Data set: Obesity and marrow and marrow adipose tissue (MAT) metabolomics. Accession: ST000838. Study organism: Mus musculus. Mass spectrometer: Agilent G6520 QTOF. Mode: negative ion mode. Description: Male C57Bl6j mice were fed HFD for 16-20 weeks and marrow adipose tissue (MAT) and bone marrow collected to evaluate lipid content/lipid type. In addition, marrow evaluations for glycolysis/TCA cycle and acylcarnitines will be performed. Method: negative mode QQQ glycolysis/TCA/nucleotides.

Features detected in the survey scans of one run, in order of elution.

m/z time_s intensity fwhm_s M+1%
281.248 1582 5.0e2 13 -
476.838 1582 4.5e2 21 -
558.064 1583 6.8e2 15 -
476.841 1583 5.6e2 23 -
270.898 1583 3.9e2 10 -
176.046 1583 3.7e2 6 -
173.075 1583 3.2e2 23 -
473.844 1584 6.9e2 10 -
325.019 1584 6.4e2 7 -
155.944 1584 6.0e2 12 -
533.812 1584 5.0e2 17 -
443.866 1584 4.3e2 10 -
259.921 1585 6.7e2 18 -
260.921 1585 4.2e2 10 -
290.908 1588 5.8e2 10 -
253.019 1589 3.7e2 9 -
276.933 1590 5.8e2 49 -
535.810 1590 5.1e2 25 -
235.921 1590 4.1e2 14 -
412.827 1591 8.7e2 11 -
407.280 1591 6.1e2 8 -
504.296 1591 5.2e2 13 -
515.286 1591 4.5e2 9 -
530.319 1591 4.4e2 14 -
214.913 1591 4.0e2 13 -
207.069 1592 1.0e3 15 -
136.936 1592 6.3e2 28 -
160.842 1592 5.8e2 37 -
470.258 1592 5.2e2 11 -
332.918 1592 4.9e2 11 -
513.294 1592 4.3e2 8 -
268.902 1597 4.7e2 13 -
380.903 1597 3.5e2 6 -
489.282 1598 7.7e2 8 -
505.987 1598 3.5e2 14 -
491.273 1599 2.9e2 6 -
59.013 1601 9.5e2 5 -
530.312 1601 3.6e2 10 -
325.015 1603 5.3e2 7 -
490.808 1603 3.2e2 6 -
365.886 1604 9.0e2 12 -
534.813 1604 8.4e2 13 -
259.921 1604 6.4e2 34 -
294.892 1606 9.4e2 14 -
198.999 1606 5.0e2 8 -
490.799 1606 4.8e2 13 -
501.269 1607 8.5e2 10 -
155.946 1608 7.0e2 50 -
314.905 1609 7.2e2 34 -
529.285 1609 5.9e2 9 -
256.236 1609 4.4e2 10 -
337.898 1611 1.0e3 71 -
294.887 1611 1.0e3 9 -
513.297 1611 9.2e2 20 -
335.902 1611 7.9e2 41 -
156.943 1611 6.2e2 9 -
445.243 1611 5.1e2 10 -
501.264 1612 9.2e2 14 -
490.276 1612 7.7e2 8 -
504.292 1612 6.7e2 13 -
249.974 1612 6.5e2 10 -
477.264 1612 6.3e2 16 -
176.043 1612 5.3e2 5 -
502.271 1612 5.2e2 18 -
249.112 1612 4.6e2 5 -
435.285 1612 2.9e2 7 -
327.017 1613 5.6e2 20 -
499.282 1613 4.9e2 12 -
579.330 1613 3.7e2 7 -
530.324 1614 6.9e2 17 -
472.253 1614 5.5e2 7 -
413.823 1615 3.1e2 17 -
330.918 1616 7.5e2 8 -
199.802 1616 5.1e2 9 -
446.241 1616 4.6e2 16 -
447.266 1616 3.9e2 8 -
416.266 1616 3.5e2 6 -
545.295 1616 3.5e2 7 -
623.931 1616 3.5e2 19 -
491.269 1617 6.5e2 20 -
332.140 1617 3.0e2 5 -
338.896 1618 8.0e2 22 -
261.058 1618 4.1e2 6 -
353.861 1618 2.8e2 7 -
515.287 1619 8.7e2 7 -
398.864 1619 5.1e2 17 -
313.906 1619 5.0e2 39 -
430.835 1619 4.8e2 27 -
591.333 1620 4.2e2 34 -
459.307 1620 3.6e2 10 -
173.955 1621 1.1e3 8 -
330.976 1621 7.9e2 23 -
412.824 1621 7.5e2 29 -
546.316 1621 3.5e2 7 -
235.922 1622 5.5e2 8 -
673.336 1623 3.7e2 9 -
408.284 1624 7.0e2 13 -
230.985 1625 8.7e2 34 -
490.283 1625 8.7e2 29 -
280.983 1625 8.3e2 55 -
517.284 1625 6.1e2 18 -
464.270 1625 5.7e2 36 -
435.290 1625 5.5e2 9 -
390.254 1625 5.5e2 16 -
485.272 1625 5.4e2 10 -
116.072 1625 5.4e2 7 -
477.272 1625 5.3e2 28 -
348.871 1625 5.1e2 11 -
581.348 1625 3.0e2 11 -
473.269 1626 9.3e2 78 -
290.905 1626 7.6e2 24 -
418.227 1626 7.3e2 66 -
532.317 1626 6.9e2 24 -
480.972 1626 6.2e2 6 -
419.214 1626 5.4e2 31 -
367.884 1626 4.9e2 12 -
332.916 1626 3.8e2 25 -
605.339 1626 3.7e2 13 -
518.279 1626 3.2e2 6 -
136.936 1627 7.2e2 47 -
499.280 1627 6.7e2 60 -
475.287 1627 5.7e2 14 -
664.334 1627 5.4e2 16 -
681.341 1627 4.9e2 17 -
591.324 1627 4.1e2 6 -
419.274 1627 4.0e2 14 -
516.288 1627 4.0e2 17 -
617.350 1627 2.9e2 8 -
434.295 1628 7.2e2 36 -
345.085 1628 4.4e2 12 -
375.181 1628 3.0e2 8 -
513.293 1629 7.8e2 7 40
284.268 1629 6.7e2 21 -
663.339 1629 6.5e2 27 -
546.315 1629 4.2e2 47 -
460.232 1629 4.2e2 10 -
458.221 1629 3.3e2 11 -
504.299 1630 9.9e2 41 -
447.272 1630 5.2e2 18 -
459.313 1630 4.9e2 11 -
665.335 1630 4.6e2 10 -
365.891 1631 7.4e2 27 -
348.876 1631 6.3e2 43 -
435.277 1631 4.6e2 6 -
530.319 1632 1.1e3 54 -
449.290 1632 6.3e2 59 -
313.910 1632 4.9e2 12 -
531.301 1633 6.8e2 18 -
156.946 1633 5.0e2 17 -
444.863 1633 4.6e2 25 -
199.171 1633 4.4e2 12 -
346.877 1634 1.1e3 213 -
227.201 1634 9.3e2 8 -
697.347 1634 4.6e2 31 -
233.059 1634 3.8e2 7 -
276.932 1634 3.5e2 18 -
249.974 1635 1.1e3 25 -
412.824 1635 7.4e2 60 -
422.230 1635 5.8e2 25 -
579.330 1635 5.3e2 51 -
477.263 1635 5.1e2 24 -
521.988 1635 4.9e2 5 -
445.249 1635 4.8e2 8 -
314.907 1636 7.8e2 38 -
558.323 1636 3.4e2 6 -
253.215 1637 6.6e2 10 -
338.896 1637 6.3e2 124 -
345.091 1637 4.3e2 7 -
699.346 1637 3.9e2 8 -
332.920 1637 3.8e2 7 -
173.077 1637 3.2e2 13 -
529.293 1638 7.7e2 45 -
474.258 1638 5.6e2 14 -
671.335 1638 5.3e2 36 -
673.335 1638 4.8e2 30 -
435.287 1638 3.6e2 11 -
420.218 1639 3.5e2 10 -
253.219 1640 7.5e2 19 -
516.288 1640 5.3e2 19 -
180.988 1640 4.1e2 8 -
367.889 1640 3.9e2 15 -
661.372 1640 3.2e2 16 -
199.805 1641 4.9e2 23 -
637.337 1641 4.7e2 9 -
372.862 1641 4.6e2 7 -
435.283 1641 4.1e2 17 -
311.904 1642 1.0e3 61 -
195.810 1642 8.0e2 78 -
269.248 1642 6.9e2 12 -
339.032 1642 6.9e2 8 -
274.052 1642 5.3e2 19 -
130.087 1642 3.9e2 5 -
430.974 1643 7.7e2 13 -
390.248 1643 4.3e2 7 -
402.996 1643 3.8e2 30 -
416.274 1643 3.6e2 10 -
112.050 1643 3.1e2 6 -
447.267 1644 4.9e2 6 -
339.200 1645 8.1e2 8 -
198.953 1645 6.9e2 14 -
517.281 1645 6.8e2 33 -
532.315 1645 5.5e2 29 -
309.100 1645 4.9e2 12 -
211.930 1645 4.8e2 6 -
727.359 1645 4.4e2 57 -
313.904 1645 4.3e2 11 -
513.296 1646 9.5e2 60 -
470.257 1646 9.1e2 144 -
241.219 1646 6.8e2 12 -
502.263 1646 6.5e2 12 -
174.059 1646 3.1e2 9 -
268.902 1647 1.1e3 143 -
365.889 1647 1.1e3 152 -
442.867 1647 9.2e2 30 -
527.279 1647 4.8e2 37 -
176.043 1647 4.5e2 8 -
269.246 1648 5.3e2 39 -
402.992 1648 4.8e2 7 -
372.868 1648 4.4e2 7 -
671.330 1649 5.5e2 50 -
681.346 1649 4.3e2 19 -
259.922 1650 6.5e2 12 -
397.862 1650 5.8e2 34 -
446.235 1650 5.7e2 9 -
464.266 1650 4.9e2 17 -
248.045 1650 4.1e2 9 -
460.241 1650 3.7e2 10 -
198.956 1651 7.3e2 13 -
199.805 1651 6.0e2 16 -
697.351 1652 4.3e2 14 -
639.317 1652 3.4e2 12 -
335.903 1653 8.0e2 74 -
253.216 1653 5.2e2 10 -
506.292 1653 3.9e2 9 -
471.257 1653 3.4e2 10 -
197.807 1654 1.1e3 26 -
501.266 1654 1.1e3 20 51
440.872 1654 5.8e2 15 -
474.258 1654 4.7e2 10 -
485.265 1654 4.6e2 48 -
208.071 1654 3.2e2 9 -
330.977 1655 7.6e2 26 -
339.034 1655 6.9e2 76 -
130.993 1655 5.0e2 40 -
274.054 1655 4.9e2 9 -
544.303 1655 4.5e2 19 -
368.885 1655 3.8e2 10 -
372.864 1655 3.6e2 8 -
460.228 1655 2.8e2 4 -
490.282 1656 7.8e2 45 -
529.287 1656 7.1e2 11 -
348.872 1657 4.8e2 7 -
180.989 1657 4.8e2 29 -
581.356 1657 3.7e2 8 -
332.915 1657 3.5e2 17 -
477.267 1658 5.2e2 21 -
420.226 1658 3.2e2 7 -
230.986 1659 7.4e2 39 -
531.296 1659 5.7e2 22 -
313.911 1659 3.7e2 4 -
458.217 1659 3.2e2 6 -
472.250 1660 6.2e2 38 -
372.870 1660 4.5e2 12 -
248.042 1660 3.9e2 12 -
434.297 1661 5.8e2 27 -
444.862 1662 4.6e2 31 -
309.104 1662 3.9e2 9 -
472.245 1663 5.5e2 9 -
257.926 1664 9.1e2 22 -
515.286 1664 9.0e2 77 -
294.890 1664 8.9e2 48 -
270.898 1664 5.9e2 11 -
198.953 1665 8.2e2 24 -
416.270 1665 3.4e2 14 -
397.864 1667 7.1e2 55 -
699.348 1667 3.6e2 5 -
375.186 1667 3.5e2 7 -
729.360 1667 2.8e2 9 -
289.908 1668 9.1e2 38 -
527.278 1668 4.0e2 12 -
404.992 1668 3.0e2 5 -
499.287 1669 5.4e2 8 -
280.985 1669 4.8e2 12 -
249.971 1669 3.6e2 11 -
398.865 1670 5.5e2 17 -
446.239 1670 5.5e2 19 -
199.804 1670 5.2e2 22 -
198.957 1670 5.0e2 11 -
449.288 1670 4.6e2 19 -
440.869 1670 4.1e2 7 -
259.923 1671 5.7e2 18 -
338.899 1671 5.6e2 9 -
388.131 1671 2.9e2 9 -
265.147 1672 6.4e2 23 -
214.911 1672 5.2e2 18 -
395.871 1672 4.9e2 11 -
155.946 1672 3.2e2 9 -
339.199 1672 3.1e2 7 -
661.371 1672 2.9e2 8 -
635.357 1673 7.8e2 92 -
297.154 1673 6.2e2 23 -
430.975 1673 5.2e2 15 -
673.342 1673 4.4e2 25 -
471.251 1673 4.3e2 10 -
272.884 1673 2.9e2 14 -
501.266 1674 9.3e2 54 -
390.249 1674 5.7e2 10 -
447.274 1674 4.8e2 15 -
330.919 1675 7.3e2 15 -
253.218 1675 5.8e2 6 -
504.291 1675 5.6e2 18 -
209.933 1676 9.2e2 57 -
197.806 1676 8.7e2 8 -
372.869 1676 5.5e2 25 -
430.973 1676 5.2e2 38 -
289.911 1677 7.9e2 6 -
516.282 1677 3.9e2 10 -
327.016 1678 7.2e2 57 -
313.907 1678 4.4e2 7 -
637.340 1678 3.9e2 11 -
348.879 1679 6.2e2 25 -
445.238 1679 3.5e2 9 -
171.136 1679 3.4e2 9 -
241.217 1680 6.1e2 30 -
442.863 1680 5.8e2 9 -
402.991 1680 4.3e2 5 -
279.233 1681 6.7e2 11 -
313.910 1681 4.9e2 10 -
531.298 1681 4.1e2 8 -
534.811 1682 6.1e2 32 -
527.278 1683 4.2e2 18 -
290.904 1684 6.3e2 21 -
486.254 1684 5.5e2 25 -
419.217 1684 4.8e2 14 -
249.974 1684 4.2e2 17 -
316.063 1684 3.5e2 13 -
458.227 1684 3.4e2 13 -
532.319 1685 4.2e2 12 -
664.339 1685 3.7e2 8 -
329.093 1685 2.9e2 7 -
491.266 1686 5.9e2 19 -
313.905 1686 4.7e2 12 -
265.150 1686 4.4e2 13 -
130.087 1686 4.2e2 14 -
309.103 1686 4.0e2 12 -
534.807 1687 5.9e2 13 -
440.870 1687 4.3e2 13 -
136.935 1687 4.2e2 16 -
353.858 1687 3.5e2 11 -
404.990 1687 3.5e2 7 -
294.892 1688 7.6e2 14 -
505.281 1688 6.2e2 31 -
194.907 1688 6.0e2 45 -
180.989 1688 5.4e2 21 -
517.282 1688 5.4e2 13 -
130.992 1688 4.9e2 60 -
274.050 1688 4.7e2 6 -
235.923 1688 4.1e2 10 -
729.355 1688 3.7e2 7 -
314.908 1689 6.9e2 41 -
280.985 1689 6.2e2 21 -
663.347 1689 5.5e2 13 -
332.916 1689 4.5e2 25 -
516.297 1689 3.0e2 13 -
416.264 1690 4.0e2 9 -
502.271 1690 3.6e2 8 -
529.292 1691 8.0e2 91 -
446.238 1691 6.3e2 48 -
531.303 1691 4.4e2 9 -
412.821 1692 6.2e2 13 -
367.885 1692 5.0e2 60 -
269.245 1692 3.9e2 8 -
260.917 1692 3.7e2 9 -
347.087 1692 3.2e2 7 -
579.329 1692 3.1e2 7 -
311.906 1693 1.0e3 63 -
270.899 1693 8.1e2 7 -
290.907 1693 8.0e2 8 -
348.876 1693 7.0e2 29 -
168.989 1693 6.4e2 33 -
372.867 1694 6.7e2 50 -
279.235 1694 6.7e2 11 -
253.218 1694 5.8e2 55 -
327.017 1695 8.2e2 37 -
199.802 1695 5.6e2 9 -
462.269 1696 9.3e2 66 -
444.241 1696 8.7e2 65 -
176.045 1696 6.1e2 59 -
499.277 1696 5.2e2 14 -
276.931 1696 3.7e2 9 -
433.295 1698 9.9e2 27 -
233.059 1698 4.9e2 15 -
419.213 1698 3.9e2 12 -
665.336 1698 3.5e2 16 -
490.277 1699 6.2e2 9 -
332.921 1699 3.8e2 10 -
257.925 1700 6.9e2 7 -
472.249 1700 5.6e2 33 -
517.273 1700 5.3e2 4 -
297.154 1700 5.3e2 16 -
